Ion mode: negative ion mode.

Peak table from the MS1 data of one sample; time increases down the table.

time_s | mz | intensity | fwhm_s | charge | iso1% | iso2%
941 | 237.865 | 1.2e1 | 9 | - | - | -
943 | 123.900 | 2.0e1 | 11 | - | - | -
943 | 125.930 | 1.4e1 | 7 | - | - | -
943 | 182.986 | 1.4e1 | 7 | - | - | -
943 | 326.183 | 8.1e0 | 13 | - | - | -
944 | 167.880 | 1.2e1 | 11 | - | - | -
945 | 125.900 | 1.8e1 | 25 | - | - | -
945 | 180.844 | 1.6e1 | 5 | - | - | -
945 | 216.854 | 1.3e1 | 6 | - | - | -
946 | 148.898 | 1.2e1 | 20 | - | - | -
946 | 382.722 | 9.1e0 | 9 | - | - | -
947 | 144.919 | 1.3e1 | 11 | - | - | -
947 | 326.192 | 9.1e0 | 14 | - | - | -
948 | 238.871 | 1.1e1 | 7 | - | - | -
948 | 102.933 | 8.1e0 | 15 | - | - | -
949 | 234.819 | 1.6e1 | 11 | - | - | -
949 | 637.144 | 1.4e1 | 9 | - | - | -
949 | 218.823 | 9.1e0 | 9 | - | - | -
950 | 113.926 | 2.5e1 | 17 | - | - | -
951 | 325.177 | 2.4e1 | 14 | - | - | -
951 | 143.897 | 1.5e1 | 38 | - | - | -
951 | 805.200 | 1.1e1 | 12 | - | - | -
951 | 182.982 | 1.1e1 | 13 | - | - | -
951 | 201.857 | 1.1e1 | 15 | - | - | -
951 | 236.862 | 6.5e0 | 11 | - | - | -
952 | 142.887 | 1.4e1 | 8 | - | - | -
954 | 123.903 | 1.9e1 | 7 | - | - | -
954 | 715.185 | 9.2e0 | 11 | - | - | -
955 | 145.899 | 1.2e1 | 7 | - | - | -
956 | 132.922 | 1.1e1 | 11 | - | - | -
957 | 293.178 | 1.6e1 | 27 | - | - | -
957 | 258.807 | 1.2e1 | 9 | - | - | -
957 | 627.395 | 8.1e0 | 7 | - | - | -
957 | 154.946 | 8.1e0 | 16 | - | - | -
959 | 132.867 | 1.2e1 | 28 | - | - | -
959 | 585.380 | 7.1e0 | 7 | - | - | -
960 | 180.844 | 2.2e1 | 7 | - | - | -
961 | 593.156 | 1.1e1 | 9 | - | - | -
961 | 707.447 | 6.1e0 | 14 | - | - | -
962 | 485.280 | 2.3e1 | 10 | - | - | -
962 | 188.884 | 1.1e1 | 7 | - | - | -
962 | 238.865 | 1.0e1 | 7 | - | - | -
963 | 293.174 | 1.5e1 | 9 | - | - | -
963 | 1001.232 | 1.0e1 | 13 | 1 | 90 | -
963 | 145.899 | 8.1e0 | 7 | - | - | -
964 | 201.859 | 1.7e1 | 8 | - | - | -
964 | 171.880 | 6.1e0 | 17 | - | - | -
964 | 306.780 | 3.0e0 | 6 | - | - | -
965 | 223.804 | 1.4e1 | 10 | - | - | -
965 | 262.817 | 1.2e1 | 8 | - | - | -
965 | 102.932 | 7.1e0 | 16 | - | - | -
966 | 118.924 | 1.7e1 | 19 | - | - | -
966 | 167.877 | 1.4e1 | 7 | - | - | -
966 | 299.259 | 7.4e0 | 10 | - | - | -
966 | 168.986 | 5.1e0 | 7 | - | - | -
966 | 344.751 | 4.1e0 | 7 | - | - | -
967 | 142.886 | 1.7e1 | 14 | - | - | -
967 | 122.967 | 7.1e0 | 16 | - | - | -
968 | 397.223 | 1.5e1 | 14 | - | - | -
968 | 421.230 | 9.9e0 | 11 | - | - | -
969 | 926.215 | 2.0e1 | 12 | - | - | -
969 | 714.179 | 1.9e1 | 25 | - | - | -
969 | 146.896 | 1.8e1 | 12 | - | - | -
969 | 244.819 | 1.2e1 | 3 | - | - | -
969 | 320.710 | 7.1e0 | 8 | - | - | -
970 | 447.248 | 1.8e1 | 6 | - | - | -
970 | 242.813 | 9.1e0 | 6 | - | - | -
970 | 382.698 | 4.1e0 | 10 | - | - | -
971 | 159.888 | 2.1e1 | 7 | - | - | -
971 | 705.454 | 9.0e0 | 13 | - | - | -
971 | 187.888 | 7.1e0 | 7 | - | - | -
972 | 132.921 | 1.0e1 | 10 | - | - | -
972 | 125.929 | 9.1e0 | 24 | - | - | -
972 | 178.888 | 5.1e0 | 7 | - | - | -
973 | 176.846 | 1.9e1 | 17 | - | - | -
973 | 125.932 | 7.1e0 | 9 | - | - | -
974 | 144.924 | 1.3e1 | 16 | - | - | -
974 | 218.824 | 1.2e1 | 8 | - | - | -
974 | 378.703 | 7.9e0 | 8 | - | - | -
974 | 261.814 | 5.1e0 | 14 | - | - | -
976 | 156.894 | 2.4e1 | 12 | - | - | -
976 | 283.783 | 1.4e1 | 15 | - | - | -
976 | 805.200 | 9.1e0 | 8 | - | - | -
976 | 135.901 | 7.6e0 | 11 | - | - | -
977 | 293.177 | 1.8e1 | 12 | - | - | -
977 | 219.980 | 1.4e1 | 11 | - | - | -
978 | 180.838 | 1.7e1 | 4 | - | - | -
978 | 182.858 | 4.1e0 | 11 | - | - | -
981 | 926.228 | 2.0e1 | 24 | - | - | -
981 | 425.361 | 1.5e1 | 13 | - | - | -
981 | 243.815 | 9.6e0 | 8 | - | - | -
981 | 265.148 | 7.7e0 | 13 | - | - | -
981 | 169.983 | 7.1e0 | 11 | - | - | -
981 | 501.121 | 4.1e0 | 9 | - | - | -
982 | 216.851 | 1.4e1 | 7 | - | - | -
982 | 125.926 | 1.0e1 | 7 | - | - | -
982 | 382.715 | 6.7e0 | 6 | - | - | -
982 | 597.385 | 5.1e0 | 10 | - | - | -
983 | 714.167 | 1.9e1 | 10 | - | - | -
983 | 1001.258 | 1.4e1 | 7 | - | - | -
983 | 161.888 | 1.4e1 | 8 | - | - | -
983 | 245.818 | 9.1e0 | 10 | - | - | -
983 | 183.857 | 7.1e0 | 9 | - | - | -
983 | 197.849 | 5.9e0 | 8 | - | - | -
983 | 265.143 | 3.0e0 | 9 | - | - | -
984 | 218.819 | 1.4e1 | 6 | - | - | -
985 | 169.988 | 1.1e1 | 29 | - | - | -
986 | 184.864 | 2.2e1 | 7 | - | - | -
986 | 216.844 | 1.4e1 | 7 | - | - | -
986 | 805.188 | 6.1e0 | 8 | - | - | -
987 | 711.424 | 8.1e0 | 7 | - | - | -
987 | 368.970 | 8.1e0 | 6 | - | - | -
987 | 135.906 | 6.1e0 | 7 | - | - | -
987 | 345.744 | 4.1e0 | 10 | - | - | -
987 | 116.689 | 3.0e0 | 8 | - | - | -
988 | 161.893 | 1.4e1 | 8 | - | - | -
988 | 132.867 | 7.1e0 | 7 | - | - | -
988 | 261.825 | 7.0e0 | 7 | - | - | -
989 | 485.285 | 2.0e1 | 21 | - | - | -
989 | 164.894 | 1.6e1 | 18 | - | - | -
989 | 114.934 | 1.3e1 | 54 | - | - | -
989 | 100.968 | 5.7e0 | 12 | - | - | -
990 | 134.893 | 2.1e1 | 9 | - | - | -
990 | 246.812 | 7.1e0 | 7 | - | - | -
991 | 132.924 | 1.3e1 | 7 | - | - | -
991 | 425.100 | 1.1e1 | 13 | - | - | -
992 | 236.812 | 1.3e1 | 19 | - | - | -
993 | 284.789 | 1.0e1 | 7 | - | - | -
993 | 132.990 | 4.1e0 | 8 | - | - | -
995 | 136.894 | 8.1e0 | 8 | - | - | -
995 | 424.679 | 5.1e0 | 8 | - | - | -
996 | 202.859 | 1.2e1 | 12 | - | - | -
996 | 185.868 | 8.1e0 | 8 | - | - | -
996 | 695.553 | 3.0e0 | 12 | - | - | -
997 | 135.901 | 7.1e0 | 6 | - | - | -
997 | 143.899 | 5.1e0 | 8 | - | - | -
998 | 159.894 | 1.5e1 | 9 | - | - | -
998 | 102.937 | 1.1e1 | 17 | - | - | -
998 | 236.816 | 7.2e0 | 11 | - | - | -
999 | 325.186 | 2.1e1 | 9 | - | - | -
999 | 161.889 | 1.2e1 | 8 | - | - | -
1000 | 384.702 | 2.0e1 | 10 | - | - | -
1000 | 118.924 | 1.1e1 | 17 | - | - | -
1001 | 927.242 | 9.1e0 | 9 | - | - | -
1001 | 100.971 | 5.1e0 | 16 | - | - | -
1001 | 429.285 | 4.1e0 | 7 | - | - | -
1002 | 160.895 | 1.5e1 | 9 | - | - | -
1002 | 381.703 | 1.4e1 | 5 | - | - | -
1002 | 142.884 | 1.1e1 | 9 | - | - | -
1004 | 400.698 | 6.1e0 | 13 | - | - | -
1004 | 140.899 | 5.1e0 | 17 | - | - | -
1004 | 322.717 | 4.1e0 | 10 | - | - | -
1005 | 169.983 | 8.1e0 | 8 | - | - | -
1006 | 653.497 | 5.1e0 | 5 | - | - | -
1008 | 278.982 | 7.1e0 | 7 | - | - | -
1008 | 486.263 | 6.8e0 | 9 | - | - | -
1008 | 791.179 | 5.1e0 | 10 | - | - | -
1009 | 158.895 | 1.3e1 | 12 | - | - | -
1009 | 385.719 | 1.2e1 | 5 | - | - | -
1009 | 164.890 | 1.0e1 | 7 | - | - | -
1009 | 130.995 | 5.1e0 | 8 | - | - | -
1010 | 156.897 | 1.1e1 | 10 | - | - | -
1010 | 137.899 | 5.1e0 | 7 | - | - | -
1012 | 325.182 | 1.8e1 | 11 | - | - | -
1012 | 130.992 | 5.1e0 | 7 | - | - | -
1014 | 486.289 | 7.1e0 | 9 | - | - | -
1016 | 169.986 | 7.1e0 | 11 | - | - | -
1018 | 283.784 | 1.2e1 | 6 | - | - | -
1018 | 381.699 | 7.1e0 | 12 | - | - | -
1019 | 667.486 | 9.1e0 | 6 | - | - | -
1019 | 805.639 | 8.6e0 | 3 | - | - | -
1020 | 159.892 | 2.0e1 | 10 | - | - | -
1020 | 161.893 | 1.6e1 | 15 | - | - | -
1021 | 134.893 | 1.4e1 | 22 | - | - | -
1021 | 156.892 | 1.3e1 | 12 | - | - | -
1021 | 171.873 | 7.7e0 | 8 | - | - | -
1021 | 140.898 | 6.1e0 | 9 | - | - | -
1021 | 281.798 | 4.1e0 | 9 | - | - | -
1022 | 182.869 | 6.1e0 | 14 | - | - | -
1023 | 714.195 | 1.8e1 | 4 | - | - | -
1023 | 167.879 | 1.5e1 | 33 | - | - | -
1024 | 637.142 | 1.3e1 | 14 | - | - | -
1024 | 169.983 | 1.2e1 | 12 | - | - | -
1024 | 789.213 | 1.0e1 | 7 | - | - | -
1025 | 399.704 | 1.4e1 | 19 | - | - | -
1026 | 486.268 | 9.1e0 | 7 | - | - | -
1027 | 485.277 | 2.4e1 | 7 | - | - | -
1027 | 198.863 | 1.7e1 | 12 | - | - | -
1027 | 102.932 | 1.5e1 | 7 | - | - | -
1027 | 236.820 | 8.1e0 | 10 | - | - | -
1028 | 234.817 | 1.5e1 | 17 | - | - | -
1028 | 144.923 | 1.1e1 | 37 | - | - | -
1028 | 805.179 | 9.1e0 | 8 | - | - | -
1028 | 737.559 | 5.1e0 | 11 | - | - | -
1030 | 144.883 | 2.4e1 | 40 | - | - | -
1030 | 216.849 | 1.7e1 | 21 | - | - | -
1030 | 381.708 | 1.4e1 | 6 | - | - | -
1030 | 385.711 | 1.2e1 | 13 | - | - | -
1030 | 691.525 | 1.1e1 | 12 | - | - | -
1032 | 384.707 | 2.4e1 | 15 | - | - | -
1032 | 219.983 | 2.4e1 | 17 | - | - | -
1032 | 162.891 | 1.3e1 | 5 | - | - | -
1032 | 159.888 | 9.1e0 | 8 | - | - | -
1032 | 299.778 | 8.1e0 | 9 | - | - | -
1032 | 132.994 | 5.1e0 | 13 | - | - | -
1033 | 425.102 | 1.5e1 | 11 | - | - | -
1033 | 118.925 | 1.2e1 | 8 | - | - | -
1033 | 185.861 | 8.7e0 | 9 | - | - | -
1033 | 763.575 | 4.1e0 | 6 | - | - | -
1034 | 184.862 | 2.1e1 | 6 | - | - | -
1034 | 398.227 | 1.3e1 | 16 | - | - | -
1034 | 265.145 | 1.0e1 | 11 | - | - | -
1034 | 1001.256 | 9.8e0 | 7 | - | - | -
1034 | 709.570 | 9.1e0 | 9 | - | - | -
1034 | 501.128 | 7.1e0 | 7 | - | - | -
1034 | 318.984 | 5.7e0 | 6 | - | - | -
1034 | 148.899 | 3.0e0 | 7 | - | - | -
1035 | 295.182 | 5.9e0 | 9 | - | - | -
1036 | 113.985 | 1.1e1 | 6 | - | - | -
1038 | 135.901 | 1.1e1 | 22 | - | - | -
1038 | 441.255 | 9.1e0 | 6 | - | - | -
1038 | 339.206 | 8.1e0 | 10 | - | - | -
1039 | 325.183 | 2.4e1 | 10 | - | - | -
1039 | 381.713 | 8.1e0 | 11 | - | - | -
1039 | 183.865 | 6.4e0 | 11 | - | - | -
1040 | 125.926 | 7.1e0 | 14 | - | - | -
1041 | 714.169 | 1.5e1 | 7 | - | - | -
1041 | 245.818 | 5.1e0 | 8 | - | - | -
1041 | 133.914 | 3.0e0 | 9 | - | - | -
1042 | 169.874 | 1.8e1 | 13 | - | - | -
1042 | 295.179 | 6.1e0 | 13 | - | - | -
1043 | 160.891 | 1.7e1 | 9 | - | - | -
1043 | 118.928 | 1.2e1 | 17 | - | - | -
1043 | 278.986 | 1.1e1 | 11 | - | - | -
1043 | 205.864 | 9.1e0 | 11 | - | - | -
1043 | 486.290 | 8.1e0 | 8 | - | - | -
1043 | 765.589 | 4.1e0 | 10 | - | - | -
1044 | 150.925 | 3.0e0 | 9 | - | - | -
1045 | 176.843 | 1.2e1 | 16 | - | - | -
1045 | 125.929 | 7.1e0 | 9 | - | - | -
1046 | 637.153 | 1.5e1 | 20 | - | - | -
1046 | 425.095 | 1.0e1 | 8 | - | - | -
1046 | 806.630 | 5.1e0 | 7 | - | - | -
1046 | 246.822 | 4.1e0 | 8 | - | - | -
1047 | 397.225 | 1.9e1 | 12 | - | - | -
1047 | 184.861 | 1.7e1 | 17 | - | - | -
1047 | 169.986 | 1.2e1 | 21 | - | - | -
1047 | 114.935 | 1.1e1 | 11 | - | - | -
1047 | 278.776 | 4.1e0 | 10 | - | - | -
1048 | 294.179 | 2.1e1 | 33 | - | - | -
1048 | 160.895 | 1.1e1 | 5 | - | - | -
1048 | 202.853 | 7.1e0 | 10 | - | - | -
1048 | 197.858 | 5.1e0 | 13 | - | - | -
1048 | 239.057 | 4.1e0 | 8 | - | - | -
1049 | 326.180 | 6.1e0 | 11 | - | - | -
1049 | 465.300 | 5.1e0 | 9 | - | - | -
1049 | 805.602 | 5.1e0 | 6 | - | - | -
1050 | 162.893 | 1.7e1 | 22 | - | - | -
1050 | 161.886 | 9.3e0 | 10 | - | - | -
1050 | 790.240 | 5.1e0 | 7 | - | - | -
1050 | 258.980 | 5.1e0 | 9 | - | - | -
1050 | 236.818 | 3.0e0 | 5 | - | - | -
1051 | 667.503 | 1.8e1 | 13 | - | - | -
1051 | 134.892 | 1.1e1 | 8 | - | - | -
1051 | 164.895 | 1.1e1 | 12 | - | - | -
1051 | 102.936 | 8.1e0 | 8 | - | - | -
1051 | 429.984 | 7.1e0 | 7 | - | - | -
1051 | 256.096 | 5.2e0 | 7 | - | - | -
1052 | 159.890 | 1.3e1 | 7 | - | - | -
1053 | 265.150 | 7.1e0 | 14 | - | - | -
1056 | 715.176 | 1.2e1 | 8 | - | - | -
1056 | 469.283 | 1.0e1 | 8 | - | - | -
1057 | 723.569 | 7.1e0 | 10 | - | - | -
1057 | 353.200 | 7.1e0 | 7 | - | - | -
1058 | 178.843 | 1.9e1 | 16 | - | - | -
1059 | 291.822 | 1.4e1 | 7 | - | - | -
1060 | 144.883 | 2.4e1 | 9 | - | - | -
1060 | 805.618 | 1.6e1 | 6 | - | - | -
1060 | 401.924 | 8.5e0 | 4 | - | - | -
1060 | 113.987 | 5.1e0 | 8 | - | - | -
1061 | 142.881 | 2.3e1 | 22 | - | - | -
1061 | 626.869 | 2.0e1 | 6 | - | - | -
1062 | 360.975 | 8.1e0 | 8 | - | - | -
1063 | 469.903 | 9.1e0 | 7 | - | - | -
1064 | 441.255 | 1.4e1 | 7 | - | - | -
1064 | 132.923 | 1.2e1 | 15 | - | - | -
1064 | 168.989 | 7.1e0 | 17 | - | - | -
1065 | 157.009 | 1.8e1 | 8 | - | - | -
1065 | 691.539 | 1.7e1 | 4 | - | - | -
1065 | 824.780 | 1.3e1 | 7 | - | - | -
1074 | 657.629 | 2.4e1 | 7 | - | - | -
1074 | 412.768 | 1.7e1 | 6 | - | - | -
1075 | 122.971 | 1.9e1 | 7 | - | - | -
1075 | 518.718 | 1.4e1 | 8 | - | - | -
1076 | 675.616 | 2.2e1 | 14 | - | - | -
1076 | 499.720 | 2.1e1 | 7 | - | - | -
1076 | 573.686 | 1.8e1 | 6 | - | - | -
1077 | 338.851 | 2.4e1 | 8 | - | - | -
1077 | 180.897 | 1.6e1 | 9 | - | - | -
1077 | 784.542 | 1.4e1 | 6 | - | - | -
1078 | 847.486 | 2.0e1 | 7 | - | - | -
1078 | 137.007 | 1.4e1 | 4 | - | - | -
1079 | 543.713 | 2.4e1 | 7 | - | - | -
1080 | 478.691 | 2.2e1 | 8 | - | - | -
1080 | 802.464 | 1.9e1 | 9 | - | - | -
1082 | 235.925 | 2.0e1 | 12 | - | - | -
1082 | 753.544 | 1.8e1 | 8 | - | - | -
1082 | 122.968 | 1.7e1 | 10 | - | - | -
1084 | 337.777 | 1.7e1 | 10 | - | - | -
1085 | 218.824 | 1.9e1 | 8 | - | - | -
1085 | 243.812 | 1.4e1 | 20 | - | - | -
1086 | 215.823 | 2.4e1 | 17 | - | - | -
1086 | 186.886 | 1.7e1 | 14 | - | - | -
1086 | 715.566 | 1.7e1 | 9 | - | - | -
1086 | 246.807 | 1.6e1 | 8 | - | - | -
1086 | 399.718 | 1.3e1 | 7 | - | - | -
1087 | 426.735 | 1.9e1 | 12 | - | - | -
1087 | 405.713 | 1.9e1 | 8 | - | - | -
1088 | 670.551 | 2.4e1 | 12 | - | - | -
1088 | 563.633 | 2.4e1 | 6 | - | - | -
1088 | 673.547 | 2.2e1 | 8 | - | - | -
1088 | 145.897 | 2.1e1 | 19 | - | - | -
1088 | 751.531 | 1.9e1 | 8 | - | - | -
1089 | 142.898 | 2.1e1 | 11 | - | - | -
1089 | 597.562 | 1.6e1 | 10 | - | - | -
1089 | 321.750 | 1.5e1 | 7 | - | - | -
1090 | 299.783 | 2.3e1 | 10 | - | - | -
1090 | 214.828 | 1.7e1 | 20 | - | - | -
1090 | 634.544 | 9.5e0 | 13 | - | - | -
1091 | 216.824 | 2.3e1 | 8 | - | - | -
1091 | 418.748 | 2.0e1 | 7 | - | - | -
1091 | 562.619 | 1.9e1 | 8 | - | - | -
1092 | 233.817 | 1.6e1 | 9 | - | - | -
1092 | 531.703 | 1.5e1 | 15 | - | - | -
1092 | 137.010 | 1.3e1 | 5 | - | - | -
1093 | 248.816 | 1.6e1 | 6 | - | - | -
1093 | 212.827 | 1.2e1 | 8 | - | - | -
1094 | 332.752 | 1.8e1 | 10 | - | - | -
1094 | 356.712 | 1.7e1 | 10 | - | - | -
1094 | 187.890 | 1.5e1 | 10 | - | - | -
1094 | 477.657 | 8.7e0 | 7 | - | - | -
1095 | 184.888 | 1.5e1 | 7 | - | - | -
1096 | 142.893 | 2.0e1 | 17 | - | - | -
1096 | 333.753 | 1.8e1 | 7 | - | - | -
1096 | 218.824 | 1.7e1 | 10 | - | - | -
1097 | 366.719 | 1.8e1 | 8 | - | - | -
1097 | 611.664 | 9.5e0 | 7 | - | - | -
1098 | 217.859 | 1.9e1 | 16 | - | - | -
1098 | 568.655 | 1.4e1 | 9 | - | - | -
1098 | 507.602 | 1.1e1 | 8 | - | - | -
1098 | 492.650 | 9.1e0 | 4 | - | - | -
1099 | 455.700 | 1.3e1 | 6 | - | - | -
1099 | 259.825 | 1.2e1 | 12 | - | - | -
1100 | 216.827 | 2.4e1 | 11 | - | - | -
1100 | 475.673 | 9.1e0 | 7 | - | - | -
1100 | 550.600 | 8.1e0 | 4 | - | - | -
1101 | 296.787 | 2.1e1 | 6 | - | - | -
1101 | 148.901 | 1.6e1 | 12 | - | - | -
1101 | 142.897 | 1.4e1 | 10 | - | - | -
1101 | 432.661 | 1.1e1 | 9 | - | - | -
1101 | 303.863 | 1.1e1 | 10 | - | - | -
1101 | 457.782 | 1.0e1 | 11 | - | - | -
1101 | 594.546 | 9.1e0 | 10 | - | - | -
1102 | 358.714 | 1.8e1 | 16 | - | - | -
1102 | 604.614 | 1.4e1 | 9 | - | - | -
1103 | 453.681 | 1.9e1 | 8 | - | - | -
1103 | 122.967 | 1.7e1 | 19 | - | - | -
1103 | 356.710 | 1.6e1 | 9 | - | - | -
1103 | 212.831 | 1.1e1 | 9 | - | - | -
1103 | 184.890 | 1.0e1 | 6 | - | - | -
1104 | 137.006 | 1.5e1 | 34 | - | - | -
1104 | 331.758 | 1.0e1 | 15 | - | - | -
1104 | 242.860 | 8.7e0 | 9 | - | - | -
1105 | 518.616 | 1.1e1 | 6 | - | - | -
1105 | 511.624 | 9.1e0 | 7 | - | - | -
1106 | 218.828 | 2.1e1 | 8 | - | - | -
1106 | 307.850 | 2.0e1 | 6 | - | - | -
1107 | 192.888 | 8.1e0 | 9 | - | - | -
1108 | 143.899 | 2.3e1 | 14 | - | - | -
1108 | 245.817 | 1.2e1 | 17 | - | - | -
1108 | 261.822 | 1.1e1 | 10 | - | - | -
1108 | 682.597 | 6.9e0 | 6 | - | - | -
1109 | 363.711 | 1.6e1 | 8 | - | - | -
1109 | 220.828 | 1.5e1 | 34 | - | - | -
1109 | 212.828 | 1.1e1 | 8 | - | - | -
1109 | 333.765 | 9.1e0 | 13 | - | - | -
1109 | 417.687 | 8.2e0 | 9 | - | - | -
1109 | 529.706 | 7.1e0 | 5 | - | - | -
1110 | 148.901 | 1.6e1 | 12 | - | - | -
1110 | 593.558 | 9.1e0 | 10 | - | - | -
1110 | 184.888 | 9.1e0 | 22 | - | - | -
1111 | 145.901 | 1.3e1 | 9 | - | - | -
1111 | 234.815 | 5.1e0 | 9 | - | - | -
1112 | 122.971 | 1.6e1 | 16 | - | - | -
1112 | 116.926 | 9.1e0 | 15 | - | - | -
1113 | 137.009 | 1.4e1 | 19 | - | - | -
1113 | 318.754 | 9.1e0 | 9 | - | - | -
1114 | 163.887 | 1.0e1 | 6 | - | - | -
1114 | 725.512 | 9.1e0 | 7 | - | - | -
1115 | 394.826 | 2.1e1 | 21 | - | - | -
